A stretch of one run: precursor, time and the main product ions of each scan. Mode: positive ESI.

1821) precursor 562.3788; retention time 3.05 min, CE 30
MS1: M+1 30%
55.9153|5
92.0809|5
113.1449|5
115.9940|5
482.4217|100

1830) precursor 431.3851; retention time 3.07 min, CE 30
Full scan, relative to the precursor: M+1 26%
75.9732|49
81.0701|77
95.0860|100
413.2903|67

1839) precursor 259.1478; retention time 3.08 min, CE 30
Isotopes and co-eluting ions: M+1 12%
106.9665|14
107.9666|12
193.0500|63
214.1081|100
259.1498|53

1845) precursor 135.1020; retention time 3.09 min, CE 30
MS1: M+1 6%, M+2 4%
51.0833|45
56.6018|61
57.5729|53
74.0286|53
101.6573|52
135.1002|100

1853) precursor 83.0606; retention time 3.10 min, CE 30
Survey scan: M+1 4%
56.0499|2
83.0605|100

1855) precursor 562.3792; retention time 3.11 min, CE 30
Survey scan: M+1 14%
117.0395|9
355.0334|11
482.4211|100
541.1880|10

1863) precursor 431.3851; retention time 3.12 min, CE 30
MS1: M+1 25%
62.9939|53
65.0967|50
67.0546|60
81.0699|100
83.0857|53
93.9672|48
95.0855|97
147.0443|70
191.2174|67
209.8109|63
413.2948|63

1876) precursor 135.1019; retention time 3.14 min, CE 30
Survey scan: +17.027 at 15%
78.5123|14
86.8359|14
90.1237|15
102.8091|14
118.2125|14
122.8242|14
135.1001|100

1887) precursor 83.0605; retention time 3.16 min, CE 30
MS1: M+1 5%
56.0499|2
83.0605|100

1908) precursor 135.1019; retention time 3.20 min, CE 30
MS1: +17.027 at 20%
55.4340|22
73.0650|24
86.7048|21
89.9378|21
135.1001|100

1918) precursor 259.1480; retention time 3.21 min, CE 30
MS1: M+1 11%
148.8788|16
197.2171|30
197.2395|72
214.1073|100
259.1489|73

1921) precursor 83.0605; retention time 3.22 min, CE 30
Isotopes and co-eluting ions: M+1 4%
56.0498|2
83.0605|100

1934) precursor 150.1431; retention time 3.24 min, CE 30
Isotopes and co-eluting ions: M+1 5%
60.0811|8
91.0694|100
150.1430|25

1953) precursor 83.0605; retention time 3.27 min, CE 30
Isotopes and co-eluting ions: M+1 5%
56.0499|2
83.0605|100

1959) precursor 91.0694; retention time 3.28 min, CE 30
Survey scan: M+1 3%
50.8641|1
83.0514|1
91.0694|100

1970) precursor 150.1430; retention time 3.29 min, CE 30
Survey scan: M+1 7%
60.0811|9
91.0693|100
150.1430|28

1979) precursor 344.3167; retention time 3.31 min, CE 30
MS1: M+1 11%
89.0596|1
344.3167|100

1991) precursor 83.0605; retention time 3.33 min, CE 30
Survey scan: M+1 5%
56.0499|2
83.0605|100

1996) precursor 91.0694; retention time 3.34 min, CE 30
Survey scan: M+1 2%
91.0694|100

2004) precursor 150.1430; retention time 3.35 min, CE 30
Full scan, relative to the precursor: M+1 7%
60.0811|9
91.0694|100
150.1431|27

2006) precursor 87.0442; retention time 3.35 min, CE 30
74.9054|3
87.0443|100

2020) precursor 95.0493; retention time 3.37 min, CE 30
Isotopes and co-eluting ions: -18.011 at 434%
67.0546|46
95.0493|100

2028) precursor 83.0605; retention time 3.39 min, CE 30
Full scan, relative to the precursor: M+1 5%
56.0499|2
83.0605|100

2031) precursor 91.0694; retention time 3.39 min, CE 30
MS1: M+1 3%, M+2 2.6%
91.0694|100

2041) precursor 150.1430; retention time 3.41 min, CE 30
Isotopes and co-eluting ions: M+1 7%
60.0811|8
91.0694|100
150.1430|29

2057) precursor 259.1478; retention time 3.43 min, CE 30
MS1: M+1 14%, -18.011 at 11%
100.0759|35
187.2368|24
214.1073|26
259.1466|100

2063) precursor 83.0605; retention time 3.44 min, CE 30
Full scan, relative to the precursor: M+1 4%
56.0499|2
83.0605|100

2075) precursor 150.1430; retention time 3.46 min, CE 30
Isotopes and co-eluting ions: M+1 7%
60.0811|9
91.0694|100
150.1430|28

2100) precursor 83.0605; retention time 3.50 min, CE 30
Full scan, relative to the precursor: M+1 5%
56.0499|2
83.0605|100

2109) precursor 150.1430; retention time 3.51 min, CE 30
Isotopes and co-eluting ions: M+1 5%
60.0811|9
91.0693|100
150.1429|26

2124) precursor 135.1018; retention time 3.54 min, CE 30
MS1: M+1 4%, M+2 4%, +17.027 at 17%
62.6795|74
73.0647|100
127.4639|94

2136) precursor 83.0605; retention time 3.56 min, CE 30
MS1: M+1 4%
56.0499|2
83.0605|100

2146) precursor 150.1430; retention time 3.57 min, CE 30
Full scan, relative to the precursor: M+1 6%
60.0811|9
91.0693|100
150.1431|28

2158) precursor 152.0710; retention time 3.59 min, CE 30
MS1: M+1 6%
110.0604|1
152.0709|100

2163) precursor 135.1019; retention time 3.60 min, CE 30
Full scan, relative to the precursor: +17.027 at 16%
50.8969|69
73.0650|93
81.9108|74
93.0698|77
117.0449|71
126.0100|67
135.1016|100

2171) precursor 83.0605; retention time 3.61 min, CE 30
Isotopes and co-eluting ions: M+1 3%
56.0499|2
83.0605|100

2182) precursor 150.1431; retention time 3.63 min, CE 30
60.0811|8
91.0693|100
145.8203|2
150.1431|27

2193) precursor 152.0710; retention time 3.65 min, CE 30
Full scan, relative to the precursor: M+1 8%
110.0602|1
152.0709|100

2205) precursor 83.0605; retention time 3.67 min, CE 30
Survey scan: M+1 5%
56.0499|2
83.0605|100

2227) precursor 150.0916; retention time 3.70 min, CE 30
53.9099|1
60.0811|1
91.0693|26
107.0732|15
150.0917|100

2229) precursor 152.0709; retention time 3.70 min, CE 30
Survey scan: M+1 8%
110.0602|1
152.0709|100

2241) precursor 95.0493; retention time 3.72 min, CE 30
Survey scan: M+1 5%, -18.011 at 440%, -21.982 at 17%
67.0543|54
95.0496|100

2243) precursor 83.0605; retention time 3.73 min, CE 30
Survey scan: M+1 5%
56.0499|2
83.0605|100

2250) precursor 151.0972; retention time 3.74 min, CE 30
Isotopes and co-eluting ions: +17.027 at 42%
89.0599|48
107.0720|2
108.0766|14
147.0463|1
151.0952|100

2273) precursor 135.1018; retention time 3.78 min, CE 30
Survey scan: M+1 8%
73.0648|100
135.1001|94

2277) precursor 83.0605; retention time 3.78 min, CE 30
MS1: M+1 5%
56.0499|2
83.0605|100

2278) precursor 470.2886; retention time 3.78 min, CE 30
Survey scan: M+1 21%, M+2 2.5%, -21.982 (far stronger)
395.2578|1
470.2886|100

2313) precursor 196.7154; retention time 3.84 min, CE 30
81.0700|87
84.0446|96
95.0857|100

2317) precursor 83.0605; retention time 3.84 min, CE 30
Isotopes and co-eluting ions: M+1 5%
56.0499|2
83.0605|100

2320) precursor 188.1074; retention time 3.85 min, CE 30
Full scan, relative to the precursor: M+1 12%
160.1125|1
188.1074|100

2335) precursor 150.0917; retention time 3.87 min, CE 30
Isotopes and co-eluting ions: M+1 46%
91.0694|6
107.0732|16
150.0917|100

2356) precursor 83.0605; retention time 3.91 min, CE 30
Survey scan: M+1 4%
56.0499|2
83.0605|100

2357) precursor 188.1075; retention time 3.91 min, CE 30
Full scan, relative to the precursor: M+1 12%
188.0757|1
188.1075|100
188.1394|1
188.1483|1

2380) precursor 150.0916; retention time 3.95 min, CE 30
69.9225|1
70.9888|1
91.0693|12
107.0732|14
150.0917|100

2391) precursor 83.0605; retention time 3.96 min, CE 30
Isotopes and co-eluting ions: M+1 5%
56.0498|2
83.0605|100

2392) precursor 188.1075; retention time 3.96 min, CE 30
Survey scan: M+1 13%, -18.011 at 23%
188.0755|1
188.1075|100
188.1473|1

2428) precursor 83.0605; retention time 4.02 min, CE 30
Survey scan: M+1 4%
56.0499|2
83.0606|100

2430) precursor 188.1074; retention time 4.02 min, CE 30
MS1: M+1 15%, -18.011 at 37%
188.0749|1
188.1075|100
188.1479|1

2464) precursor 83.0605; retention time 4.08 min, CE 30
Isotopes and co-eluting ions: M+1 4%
56.0499|2
83.0605|100

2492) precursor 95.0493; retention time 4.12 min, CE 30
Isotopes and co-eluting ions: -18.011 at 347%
67.0544|30
95.0495|100

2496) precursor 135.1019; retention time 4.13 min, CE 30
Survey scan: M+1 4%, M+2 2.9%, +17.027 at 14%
71.0346|83
73.0651|100
103.8591|74

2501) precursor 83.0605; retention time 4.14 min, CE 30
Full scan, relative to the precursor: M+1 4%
56.0499|2
83.0605|100

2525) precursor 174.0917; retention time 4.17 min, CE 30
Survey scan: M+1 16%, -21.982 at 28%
146.0968|1
174.0918|100

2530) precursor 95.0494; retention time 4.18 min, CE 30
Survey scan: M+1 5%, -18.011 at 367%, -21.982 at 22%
67.0545|24
95.0494|100

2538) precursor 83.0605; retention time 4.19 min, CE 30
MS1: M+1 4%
56.0499|2
83.0605|100

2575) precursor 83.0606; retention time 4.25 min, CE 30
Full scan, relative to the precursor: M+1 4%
56.0499|2
83.0605|100

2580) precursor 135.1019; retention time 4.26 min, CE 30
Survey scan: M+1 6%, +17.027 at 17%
73.0652|100
115.0453|58
125.0718|56

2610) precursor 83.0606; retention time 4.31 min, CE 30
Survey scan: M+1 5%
56.0499|2
83.0605|100

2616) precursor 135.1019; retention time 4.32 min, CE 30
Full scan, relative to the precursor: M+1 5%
57.0498|100
58.8422|90
63.4784|100
70.4733|87

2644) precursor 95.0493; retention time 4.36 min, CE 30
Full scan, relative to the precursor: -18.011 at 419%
67.0545|35
95.0494|100

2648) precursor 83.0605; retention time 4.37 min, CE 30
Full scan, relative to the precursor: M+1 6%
56.0499|2
83.0605|100

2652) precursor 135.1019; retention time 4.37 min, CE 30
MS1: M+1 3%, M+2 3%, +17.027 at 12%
51.3759|59
73.0650|100
76.4847|76
80.4516|65

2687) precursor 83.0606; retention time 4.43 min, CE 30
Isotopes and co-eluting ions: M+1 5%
56.0499|2
83.0606|100

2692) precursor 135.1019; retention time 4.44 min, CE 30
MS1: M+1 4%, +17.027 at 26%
73.0646|100
76.1061|74
82.8833|73
91.0684|72

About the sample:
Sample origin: Homo sapiens
Acquired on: Thermo Q Exactive Plus Orbitrap
Material: jejunum lumen supernatant
Time: time point 16
Method: HILIC, positive mode
Sample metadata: factor: Time point 16
Data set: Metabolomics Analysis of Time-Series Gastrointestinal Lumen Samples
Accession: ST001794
